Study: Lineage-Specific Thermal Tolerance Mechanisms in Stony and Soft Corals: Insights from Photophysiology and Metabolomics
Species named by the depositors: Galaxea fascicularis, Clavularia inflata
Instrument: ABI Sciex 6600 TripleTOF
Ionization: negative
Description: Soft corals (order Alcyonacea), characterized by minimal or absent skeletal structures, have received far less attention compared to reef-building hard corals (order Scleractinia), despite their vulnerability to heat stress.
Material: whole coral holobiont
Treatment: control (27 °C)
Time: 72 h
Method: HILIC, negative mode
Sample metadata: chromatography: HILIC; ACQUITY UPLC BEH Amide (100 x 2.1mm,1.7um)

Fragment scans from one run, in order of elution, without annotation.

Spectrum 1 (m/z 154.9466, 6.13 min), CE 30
136.9391/34, 76.9713/45, 59.0140/999

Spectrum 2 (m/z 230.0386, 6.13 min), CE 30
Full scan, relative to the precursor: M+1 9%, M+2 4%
151.0328/96, 151.0199/369, 145.0624/142, 127.0503/29, 109.0422/55, 96.9861/26, 61.9893/999

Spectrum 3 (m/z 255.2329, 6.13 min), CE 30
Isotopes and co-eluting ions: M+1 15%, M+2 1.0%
255.2362/999

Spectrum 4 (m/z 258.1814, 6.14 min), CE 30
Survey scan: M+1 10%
130.0910/999

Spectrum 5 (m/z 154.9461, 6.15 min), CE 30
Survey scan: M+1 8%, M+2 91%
136.9352/12, 76.9697/46, 59.0141/999

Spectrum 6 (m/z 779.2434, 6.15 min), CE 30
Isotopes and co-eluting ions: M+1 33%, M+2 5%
761.1915/13, 719.2214/999, 569.1561/22, 543.1584/14

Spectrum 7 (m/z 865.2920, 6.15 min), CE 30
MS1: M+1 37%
865.2952/58, 719.2984/13, 719.2271/999, 145.0604/12

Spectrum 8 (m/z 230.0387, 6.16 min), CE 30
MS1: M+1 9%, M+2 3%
168.0453/188, 151.0236/159, 145.0600/136, 128.0357/73, 127.0528/310, 123.9690/54, 109.0389/101, 84.0440/74, 61.9879/999

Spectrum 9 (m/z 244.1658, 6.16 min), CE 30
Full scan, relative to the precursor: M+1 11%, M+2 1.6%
200.1763/853, 145.0985/999

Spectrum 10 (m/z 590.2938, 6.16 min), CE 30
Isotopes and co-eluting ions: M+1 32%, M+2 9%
590.2927/999, 573.2723/21, 572.2921/120, 560.2911/540, 558.4959/14, 543.2402/38, 526.2289/81, 526.2029/7, 476.2586/32, 187.0824/12

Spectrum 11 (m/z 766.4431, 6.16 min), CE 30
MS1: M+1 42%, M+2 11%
766.4586/693, 766.4411/999

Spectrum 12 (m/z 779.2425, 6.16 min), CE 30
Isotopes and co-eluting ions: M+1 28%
719.2238/999, 716.9456/12, 569.1729/29

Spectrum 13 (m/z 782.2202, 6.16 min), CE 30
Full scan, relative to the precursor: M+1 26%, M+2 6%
782.2279/999, 722.3307/28, 722.2270/65, 61.9883/85

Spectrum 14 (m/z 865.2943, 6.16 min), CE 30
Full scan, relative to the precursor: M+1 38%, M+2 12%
719.2252/999, 145.0602/15

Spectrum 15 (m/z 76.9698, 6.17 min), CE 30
76.9721/693, 59.9682/999

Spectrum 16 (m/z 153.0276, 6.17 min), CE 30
72.0080/999

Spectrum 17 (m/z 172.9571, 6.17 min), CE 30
154.9441/127, 136.9378/999, 76.9694/67, 63.0026/61

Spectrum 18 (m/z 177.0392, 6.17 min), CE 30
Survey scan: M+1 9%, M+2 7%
94.9790/14, 76.9736/57, 75.0089/999, 59.0162/13, 47.0136/29, 44.9975/13

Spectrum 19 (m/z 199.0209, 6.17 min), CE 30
116.9491/999, 99.9268/58, 98.9947/287, 96.9874/455, 75.0090/375, 73.0118/148, 72.9912/74, 59.0201/89, 59.0117/665

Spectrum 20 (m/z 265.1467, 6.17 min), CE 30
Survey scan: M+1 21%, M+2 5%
265.1440/844, 206.9317/260, 182.9210/122, 100.9712/408, 96.9584/999

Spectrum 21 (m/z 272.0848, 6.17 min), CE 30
145.0596/999, 127.0494/299, 109.0403/69, 104.0420/68, 104.0312/338, 74.0267/114

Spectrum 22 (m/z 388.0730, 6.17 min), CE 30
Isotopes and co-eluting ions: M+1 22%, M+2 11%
241.0727/710, 223.0700/59, 195.0697/999, 113.0192/211

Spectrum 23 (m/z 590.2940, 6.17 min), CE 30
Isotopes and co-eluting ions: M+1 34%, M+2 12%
590.2995/999, 573.2827/13, 573.2534/7, 572.2889/71, 572.2647/25, 560.2849/435, 543.2542/56, 538.2440/6, 526.2244/41, 476.2664/15, 476.2476/15, 458.2525/35, 199.0803/8, 187.0833/28

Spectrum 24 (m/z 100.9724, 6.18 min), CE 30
60.9939/999, 56.9834/322

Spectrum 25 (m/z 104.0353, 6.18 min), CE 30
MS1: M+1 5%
74.0243/999

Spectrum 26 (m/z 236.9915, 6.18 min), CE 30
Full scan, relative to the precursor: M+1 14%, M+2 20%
158.9597/999, 116.9303/571

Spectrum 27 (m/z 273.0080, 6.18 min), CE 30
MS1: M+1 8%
188.9372/974, 167.0441/999, 150.0189/552, 128.0463/291, 127.0522/218, 127.0469/145, 116.9283/209, 98.0253/191

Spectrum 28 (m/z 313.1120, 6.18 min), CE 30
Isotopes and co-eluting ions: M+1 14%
272.9064/44, 207.0367/17, 188.9377/22, 167.0417/66, 145.0613/999, 128.0376/68, 127.0500/309, 109.0460/12

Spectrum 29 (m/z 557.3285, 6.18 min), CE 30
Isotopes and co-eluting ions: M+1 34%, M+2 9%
557.3203/243, 539.3156/499, 522.2933/999, 258.1781/41, 167.0517/55, 145.0953/103

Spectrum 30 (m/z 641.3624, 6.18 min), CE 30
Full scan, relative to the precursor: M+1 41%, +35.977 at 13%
641.3549/999, 624.3297/758, 527.3315/836, 527.3129/418, 428.2272/503
